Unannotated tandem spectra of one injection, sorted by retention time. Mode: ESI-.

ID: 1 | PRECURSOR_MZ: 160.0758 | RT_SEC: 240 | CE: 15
136.041/100.0
143.048/57.1
160.073/55.1

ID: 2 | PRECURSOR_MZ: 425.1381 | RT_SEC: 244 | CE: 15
85.030/36.3
113.023/58.8
135.046/42.3
148.052/22.5
151.041/19.2
175.023/33.5
184.956/20.9
204.114/65.9
205.086/26.4
205.122/45.0
209.058/22.0
248.104/28.6
249.113/100.0
309.118/23.6
328.098/19.8
347.142/20.3
361.159/27.5
425.134/48.3

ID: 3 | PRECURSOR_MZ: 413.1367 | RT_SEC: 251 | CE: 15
345.151/100.0
346.155/19.6

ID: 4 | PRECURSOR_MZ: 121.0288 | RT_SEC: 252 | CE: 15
113.247/100.0

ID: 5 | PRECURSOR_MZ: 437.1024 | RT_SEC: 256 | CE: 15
135.045/22.3
136.051/19.4
137.050/15.0
141.090/15.4
145.932/14.1
152.919/17.9
185.038/25.7
203.034/14.1
209.077/100.0
215.063/23.3
215.073/15.0
221.982/18.4
254.028/15.0
259.903/15.5
261.072/45.1
312.086/20.4
325.058/14.1
437.103/14.6

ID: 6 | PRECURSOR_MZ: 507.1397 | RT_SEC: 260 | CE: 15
219.064/14.4
234.088/46.6
235.088/6.8
249.110/13.5
257.077/19.5
258.082/7.9
300.055/8.0
300.063/11.2
301.067/93.9
302.064/11.6
302.072/6.3
315.081/13.2
316.088/97.4
317.094/16.4
331.112/100.0
332.086/9.5
332.116/9.3
507.140/89.2

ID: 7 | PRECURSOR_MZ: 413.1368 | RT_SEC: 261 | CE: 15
71.011/4.3
71.015/5.9
72.992/6.3
103.041/4.5
131.901/5.6
167.117/5.2
187.006/4.9
209.076/5.1
209.080/5.0
253.085/6.1
262.266/8.5
327.140/4.2
335.085/6.7
345.151/100.0
346.151/10.4
367.122/4.6

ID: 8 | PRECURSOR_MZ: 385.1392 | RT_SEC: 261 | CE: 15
96.961/11.0
113.024/16.5
124.008/17.2
125.097/10.7
163.040/16.5
187.131/11.8
207.855/18.6
216.109/16.5
225.866/22.0
233.081/11.8
244.886/12.0
259.179/91.0
296.797/11.0
355.155/100.0
356.158/54.1
356.334/10.7
357.158/14.3
385.136/13.5

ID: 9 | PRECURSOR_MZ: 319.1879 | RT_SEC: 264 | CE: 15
109.042/4.7
121.072/4.3
125.006/3.5
174.002/4.3
175.010/4.7
184.079/3.5
187.048/5.1
201.052/14.0
209.075/3.4
212.879/3.2
229.875/4.3
231.861/3.5
239.144/6.9
243.113/3.7
273.185/4.0
275.880/2.5
278.216/4.1
319.189/100.0

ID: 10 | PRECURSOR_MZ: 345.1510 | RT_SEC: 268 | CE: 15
143.940/23.2
150.027/36.6
153.052/36.6
159.869/23.2
169.120/47.6
170.087/29.3
227.122/43.9
233.114/23.2
235.098/35.4
261.882/29.3
265.089/30.5
267.023/23.2
269.139/43.9
275.052/32.9
291.921/26.8
301.066/72.0
302.137/28.1
345.150/100.0

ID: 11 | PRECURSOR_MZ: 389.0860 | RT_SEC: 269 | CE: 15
80.966/23.4
113.025/24.0
137.024/29.7
152.045/19.8
165.020/35.9
167.034/24.7
195.065/67.2
201.122/25.0
202.062/24.5
215.957/25.5
217.085/22.4
225.867/20.3
233.116/24.5
235.096/100.0
236.099/22.9
250.121/23.1
265.140/48.4
389.081/92.7

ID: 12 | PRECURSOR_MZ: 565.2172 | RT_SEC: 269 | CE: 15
85.027/42.7
113.021/35.5
145.934/39.6
174.054/26.0
194.052/15.6
196.035/76.1
208.870/17.7
214.014/20.3
275.197/29.7
289.046/17.7
319.186/48.2
320.189/100.0
321.193/45.6
371.095/31.8
388.177/60.4
393.079/92.3
431.176/22.4
499.245/20.8

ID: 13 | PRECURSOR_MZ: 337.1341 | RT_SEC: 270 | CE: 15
101.074/9.2
109.030/7.6
109.042/12.6
127.048/9.1
127.052/15.1
140.108/33.4
141.104/10.6
145.061/66.6
166.125/7.5
207.149/32.1
215.070/65.4
225.161/14.0
225.868/7.6
251.142/9.4
269.146/100.0
270.149/8.0
270.201/6.6
323.160/9.6

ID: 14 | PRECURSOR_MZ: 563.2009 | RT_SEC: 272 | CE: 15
269.150/4.2
319.188/100.0
320.191/20.3
387.172/4.7
495.215/14.5
496.219/6.2
563.200/13.1

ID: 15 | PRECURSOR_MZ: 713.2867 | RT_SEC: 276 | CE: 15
345.151/100.0
346.155/15.5
713.286/89.7

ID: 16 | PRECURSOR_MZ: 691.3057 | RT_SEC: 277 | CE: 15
345.151/100.0
346.154/17.7
514.275/7.5

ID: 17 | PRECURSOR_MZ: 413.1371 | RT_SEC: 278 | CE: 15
345.151/100.0
346.153/19.2
347.156/5.4

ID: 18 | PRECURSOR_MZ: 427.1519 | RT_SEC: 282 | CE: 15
57.037/60.3
89.021/50.8
113.023/50.8
117.022/46.0
205.122/100.0
225.109/92.0
230.022/42.8
240.073/55.5
249.107/65.1
255.158/74.6
265.834/44.4
281.078/74.6
291.075/82.5
311.181/74.6
345.151/61.9
345.801/46.0
411.195/57.7
427.153/58.7

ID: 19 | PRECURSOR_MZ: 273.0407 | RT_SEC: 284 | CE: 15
135.044/65.5
163.039/100.0
164.042/29.7
178.062/41.6
179.066/4.7
193.086/22.8

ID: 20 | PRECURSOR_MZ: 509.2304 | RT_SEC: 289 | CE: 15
85.029/4.2
158.117/8.9
227.934/8.7
237.074/4.7
256.964/5.1
261.871/4.7
273.195/5.5
305.887/4.4
305.911/5.9
319.188/5.1
333.203/100.0
333.925/9.3
334.209/36.4
336.192/15.0
383.091/5.1
418.091/5.5
422.977/5.3
433.108/4.9

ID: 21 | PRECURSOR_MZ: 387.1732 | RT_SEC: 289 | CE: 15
319.188/100.0
320.191/18.3
321.194/4.2
345.151/6.0
387.173/17.6

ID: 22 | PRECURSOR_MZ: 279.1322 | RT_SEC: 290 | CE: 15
187.036/52.7
193.916/29.1
196.905/29.1
207.858/100.0
226.830/50.9
237.112/36.4
237.124/38.2
243.832/54.5
245.809/36.4

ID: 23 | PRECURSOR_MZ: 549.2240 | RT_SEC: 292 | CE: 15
345.151/100.0
346.157/21.1
413.129/14.1
413.140/13.0
414.137/8.7
428.054/4.2
549.224/53.1

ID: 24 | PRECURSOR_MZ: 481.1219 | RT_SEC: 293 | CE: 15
113.025/7.5
345.151/100.0
346.154/13.4
367.130/5.6
413.136/13.6

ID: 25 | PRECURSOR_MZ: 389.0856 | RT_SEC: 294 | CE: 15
79.957/8.6
163.039/9.5
165.018/10.4
166.026/16.3
167.035/29.0
180.041/47.6
181.047/11.6
218.092/10.4
233.080/29.5
235.095/56.6
248.103/18.9
250.118/15.4
263.124/13.8
263.131/8.3
265.143/7.7
307.116/13.8
345.152/11.8
389.085/100.0

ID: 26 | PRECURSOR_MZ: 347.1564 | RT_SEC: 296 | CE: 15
67.895/34.9
135.045/69.8
139.115/19.7
149.061/21.5
152.116/17.0
152.907/18.8
164.952/17.9
175.116/20.6
189.102/33.1
211.026/34.0
211.133/17.0
215.000/34.0
216.959/17.0
256.045/18.8
270.046/17.0
271.003/17.0
302.851/17.9
347.159/100.0

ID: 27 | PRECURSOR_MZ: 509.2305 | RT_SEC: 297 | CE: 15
113.024/100.0
116.928/50.7
174.953/38.4
179.879/45.2
187.006/47.9
195.162/58.9
235.097/42.5
292.184/56.2
310.162/39.7
326.816/45.2
333.205/41.1
333.916/41.1
336.003/65.8
337.204/64.4
352.048/37.0
403.187/37.0
425.190/71.2
464.980/49.3

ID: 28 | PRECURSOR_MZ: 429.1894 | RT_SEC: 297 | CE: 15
71.014/5.0
96.960/6.8
187.879/10.2
212.108/5.0
227.128/4.4
231.096/6.7
234.090/3.5
253.143/4.0
254.082/4.5
257.114/4.5
302.042/4.8
335.224/5.0
343.101/4.4
357.221/5.2
361.156/5.5
385.165/10.6
392.245/3.8
429.188/100.0

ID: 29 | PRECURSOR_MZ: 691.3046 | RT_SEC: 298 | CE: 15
116.927/75.5
225.871/79.6
237.885/77.5
282.854/79.6
342.978/67.3
343.150/49.0
345.151/85.7
353.852/71.4
369.084/69.4
397.990/57.1
415.961/79.6
433.974/100.0
455.077/63.3
474.004/83.7
482.360/83.7
487.182/57.1
513.903/85.7
520.857/51.0

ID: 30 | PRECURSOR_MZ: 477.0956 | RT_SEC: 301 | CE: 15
113.023/32.7
139.905/25.0
193.021/21.8
230.886/23.1
238.824/26.3
271.165/20.5
286.044/26.3
301.069/100.0
326.133/17.3
326.772/15.4
345.033/17.3
345.153/24.4
366.100/29.5
394.809/20.5
409.124/35.9
410.182/17.3
433.063/26.3
433.232/16.0

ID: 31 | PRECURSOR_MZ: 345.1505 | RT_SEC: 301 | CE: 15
85.027/11.2
113.023/19.6
135.081/11.0
148.073/15.6
149.024/26.2
173.117/17.9
179.072/31.3
207.065/30.7
209.062/11.1
232.847/11.2
245.117/14.5
249.029/19.6
256.945/14.5
299.056/41.9
303.194/23.5
309.784/22.4
329.816/20.1
345.147/100.0

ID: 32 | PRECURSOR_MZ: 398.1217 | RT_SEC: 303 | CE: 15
147.044/6.3
217.086/9.1
318.167/100.0
319.171/28.9
398.122/49.1

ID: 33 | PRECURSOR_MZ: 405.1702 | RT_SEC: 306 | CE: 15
96.958/39.7
112.983/39.7
114.930/29.4
130.963/39.7
173.116/67.6
208.857/30.7
227.072/35.3
231.156/63.2
255.131/66.2
258.110/60.3
270.815/45.6
283.094/38.2
293.131/41.2
338.750/55.9
340.173/32.3
350.201/57.3
389.676/38.2
405.165/100.0

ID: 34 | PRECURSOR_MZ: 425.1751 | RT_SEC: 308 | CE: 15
149.061/17.2
151.076/8.3
204.114/5.3
218.129/16.6
219.137/100.0
220.141/17.2
263.126/46.5
425.173/22.1

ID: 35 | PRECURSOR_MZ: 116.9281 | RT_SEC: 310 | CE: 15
99.927/100.0

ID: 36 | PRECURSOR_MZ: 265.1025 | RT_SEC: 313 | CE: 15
119.048/17.2
121.065/16.5
132.029/23.6
153.089/10.8
156.889/13.6
165.049/100.0
165.054/79.0
165.060/15.9
168.045/19.4
175.112/24.4
177.089/12.9
199.134/18.7
204.105/12.9
219.100/47.4
221.111/12.2

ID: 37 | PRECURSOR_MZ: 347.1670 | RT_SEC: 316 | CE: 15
73.078/17.3
112.153/12.5
121.032/13.3
127.111/16.9
141.953/19.8
151.038/12.9
157.013/12.9
161.140/11.7
174.878/10.9
208.049/14.9
216.052/11.7
223.062/14.1
228.255/15.3
257.165/21.4
262.709/15.3
289.164/13.3
302.800/12.9
347.166/100.0

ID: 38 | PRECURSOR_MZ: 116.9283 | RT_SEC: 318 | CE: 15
69.613/46.8
99.925/93.6
100.925/100.0

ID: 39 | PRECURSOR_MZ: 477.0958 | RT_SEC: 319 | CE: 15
107.014/4.9
125.023/7.6
151.002/7.8
164.010/9.1
174.031/6.4
175.021/5.8
199.038/7.7
200.045/6.5
201.018/13.7
241.048/6.8
242.056/10.3
257.078/7.9
283.057/5.3
286.046/17.8
301.068/100.0
302.073/17.9
413.158/7.4
477.098/28.8

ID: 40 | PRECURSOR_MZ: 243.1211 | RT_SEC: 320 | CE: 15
87.124/65.1
88.071/19.9
94.981/19.9
123.959/22.1
125.063/18.6
128.033/37.2
130.963/34.5
135.039/33.2
150.896/35.9
163.042/39.9
164.086/30.6
165.057/31.9
181.119/33.2
186.124/21.3
199.128/100.0
199.137/43.5
205.228/35.9
226.866/37.2

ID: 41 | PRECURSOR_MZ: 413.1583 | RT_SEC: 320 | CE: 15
85.031/1.0
95.953/0.8
96.960/4.0
110.070/0.8
110.974/1.6
181.029/1.1
216.845/0.8
237.156/1.3
302.859/0.7
311.048/0.7
311.092/1.3
328.129/1.2
356.968/0.8
367.203/0.7
369.101/0.7
370.051/1.1
387.148/0.9
413.159/100.0

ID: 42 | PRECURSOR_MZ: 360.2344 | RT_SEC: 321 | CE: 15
74.026/85.6
130.964/38.7
147.044/53.9
150.055/42.8
163.957/37.3
181.976/48.4
185.118/64.9
186.119/40.1
200.042/56.6
212.165/38.7
214.063/40.1
224.938/41.5
226.875/38.7
227.847/92.6
248.029/48.4
319.112/41.5
348.177/52.5
360.238/100.0

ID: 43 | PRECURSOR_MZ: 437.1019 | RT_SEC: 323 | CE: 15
113.025/18.6
135.047/13.3
173.059/24.6
173.063/6.4
189.055/12.1
189.091/11.6
199.078/10.0
201.054/13.3
202.059/4.2
215.069/7.8
217.083/13.4
219.090/4.0
261.074/100.0
262.077/12.0
301.064/4.4
337.011/5.2
437.103/24.5

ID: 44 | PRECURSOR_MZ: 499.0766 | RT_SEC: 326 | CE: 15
85.029/33.8
100.954/35.4
108.045/46.1
149.061/75.4
171.949/53.9
195.068/46.1
210.949/36.9
214.010/35.4
225.889/63.1
254.049/35.4
254.087/100.0
266.080/38.5
279.091/40.0
297.148/60.0
322.071/52.3
347.859/53.9
367.098/38.5
431.223/55.4

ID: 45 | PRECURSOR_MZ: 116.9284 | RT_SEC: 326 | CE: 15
77.673/29.8
98.751/36.2
99.880/29.8
99.926/100.0

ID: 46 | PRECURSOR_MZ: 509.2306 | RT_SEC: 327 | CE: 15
85.029/4.0
113.023/5.3
333.203/100.0
334.206/30.2
509.226/11.0

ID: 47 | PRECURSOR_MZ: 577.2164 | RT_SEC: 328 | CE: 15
113.025/5.3
333.202/100.0
334.205/14.1
509.233/4.1
510.231/4.1
577.217/13.7

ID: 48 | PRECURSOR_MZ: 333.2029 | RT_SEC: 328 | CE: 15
77.965/10.3
138.909/14.0
149.908/7.5
159.104/8.2
159.917/9.6
205.863/12.7
207.857/9.5
208.244/8.6
216.991/11.0
218.268/10.6
225.862/12.6
225.870/15.1
230.153/6.5
243.875/12.0
247.031/6.8
265.048/18.8
315.180/7.2
333.202/100.0

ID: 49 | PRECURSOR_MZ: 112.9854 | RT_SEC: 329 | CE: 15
83.931/100.0

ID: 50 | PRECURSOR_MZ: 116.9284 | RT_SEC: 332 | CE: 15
99.926/100.0
101.146/94.0

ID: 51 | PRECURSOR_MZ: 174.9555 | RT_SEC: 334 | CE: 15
159.894/100.0

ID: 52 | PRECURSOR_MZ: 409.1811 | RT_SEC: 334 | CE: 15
131.035/27.4
135.044/100.0
151.926/31.6
158.126/34.7
162.954/80.0
180.071/31.6
203.144/43.2
219.102/29.5
233.157/45.3
259.185/51.6
265.827/32.6
305.169/27.4
307.047/28.4
330.164/32.6
365.194/48.4
366.129/29.5
392.145/53.7
409.178/41.7

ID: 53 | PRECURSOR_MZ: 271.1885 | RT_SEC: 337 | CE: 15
72.876/21.9
97.116/12.5
101.941/18.8
111.926/23.5
137.097/11.0
147.093/21.1
153.088/16.4
172.051/11.7
173.117/11.7
193.087/16.4
197.088/11.7
203.069/13.3
208.861/14.9
208.869/15.6
210.140/14.1
210.157/14.9
255.067/28.2
271.188/100.0

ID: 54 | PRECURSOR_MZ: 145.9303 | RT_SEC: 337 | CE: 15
65.389/100.0
99.923/65.2

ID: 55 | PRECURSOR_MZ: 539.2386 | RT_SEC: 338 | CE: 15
113.024/24.3
115.002/11.4
149.062/14.0
187.012/17.0
211.005/15.2
231.118/24.9
272.049/18.1
319.090/100.0
320.091/13.7
336.045/16.7
356.200/17.0
363.045/13.5
444.263/14.6
473.098/26.9
495.072/16.1
495.216/13.5
504.063/14.6
539.239/29.0

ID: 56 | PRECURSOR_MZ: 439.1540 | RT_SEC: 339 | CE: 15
85.029/12.6
95.013/4.2
113.024/15.4
149.061/32.9
150.066/9.8
151.075/3.9
204.114/7.9
218.130/33.0
219.137/94.2
220.140/14.0
262.119/21.4
263.126/27.9
264.130/5.6
421.144/5.1
439.154/100.0

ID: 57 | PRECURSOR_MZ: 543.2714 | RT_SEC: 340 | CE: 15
113.025/3.4
176.027/0.9
318.919/0.9
319.092/0.9
319.221/1.4
320.088/1.0
320.096/1.6
321.098/0.9
337.232/1.1
349.104/0.9
365.123/1.1
425.250/2.4
447.932/0.8
461.135/3.1
496.117/2.3
511.898/1.0
526.266/1.0
543.271/100.0

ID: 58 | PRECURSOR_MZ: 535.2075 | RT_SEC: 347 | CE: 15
113.025/14.5
130.032/7.5
149.133/15.9
156.110/7.2
233.953/7.0
335.929/6.7
349.318/9.0
362.198/10.4
362.672/8.0
364.237/7.2
385.714/8.3
412.183/6.9
430.691/7.3
450.537/7.6
472.050/6.7
483.749/9.9
508.139/9.2
535.209/100.0

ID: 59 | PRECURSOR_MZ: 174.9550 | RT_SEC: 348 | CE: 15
54.901/55.6
80.787/100.0
103.973/92.6

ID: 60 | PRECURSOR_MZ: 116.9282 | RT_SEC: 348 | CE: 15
99.925/100.0

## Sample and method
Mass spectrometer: Waters SYNAPT G2-S
